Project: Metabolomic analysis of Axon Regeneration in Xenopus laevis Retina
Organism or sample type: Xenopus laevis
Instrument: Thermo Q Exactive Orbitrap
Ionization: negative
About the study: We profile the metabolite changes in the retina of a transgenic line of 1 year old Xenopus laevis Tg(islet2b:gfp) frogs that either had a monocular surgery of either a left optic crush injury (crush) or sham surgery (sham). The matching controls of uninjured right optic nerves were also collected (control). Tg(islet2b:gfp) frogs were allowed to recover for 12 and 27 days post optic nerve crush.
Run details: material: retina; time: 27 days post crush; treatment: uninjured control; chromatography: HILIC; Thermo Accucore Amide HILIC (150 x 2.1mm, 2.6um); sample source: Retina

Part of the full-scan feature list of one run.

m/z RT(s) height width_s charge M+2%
194.9882 882 1.8e4 18 - -
498.2802 882 1.8e4 6 - -
102.9557 882 1.6e4 4 - -
121.0033 882 1.6e4 6 - -
181.8888 882 1.5e4 7 - -
209.8334 882 1.5e4 5 - -
168.9887 882 1.5e4 19 - -
262.9762 882 1.5e4 7 - -
155.8733 882 1.5e4 8 - -
94.9239 882 1.4e4 4 - -
131.9893 882 1.3e4 4 - -
352.0730 882 1.2e4 4 - -
101.9466 882 1.2e4 4 - -
240.0047 882 1.2e4 8 - -
131.0352 882 1.2e4 4 - -
177.8441 882 1.1e4 6 - -
418.0813 882 1.1e4 5 - -
142.9089 882 1.1e4 10 - -
409.1917 882 1.1e4 9 - -
152.8857 882 1.0e4 6 - -
287.9947 882 1.0e4 5 - -
300.0315 882 1.0e4 18 - -
433.2362 882 9.9e3 7 - -
436.0717 882 9.7e3 6 - -
300.0934 882 9.5e3 8 - -
72.9419 882 9.0e3 7 - -
138.8592 882 9.0e3 8 - -
179.8413 882 8.9e3 7 - -
308.9904 882 8.0e3 7 - -
136.8908 883 2.5e5 18 - -
132.8669 883 2.1e5 7 - -
214.1346 883 2.0e5 13 1 -
186.1031 883 1.8e5 18 1 -
134.8639 883 1.2e5 9 - -
116.9275 883 1.1e5 9 - -
135.8938 883 9.0e4 14 1 24
250.1117 883 7.0e4 20 1 27
391.1894 883 7.0e4 17 1 -
307.9903 883 6.2e4 18 1 33
212.9788 883 6.1e4 21 1 -
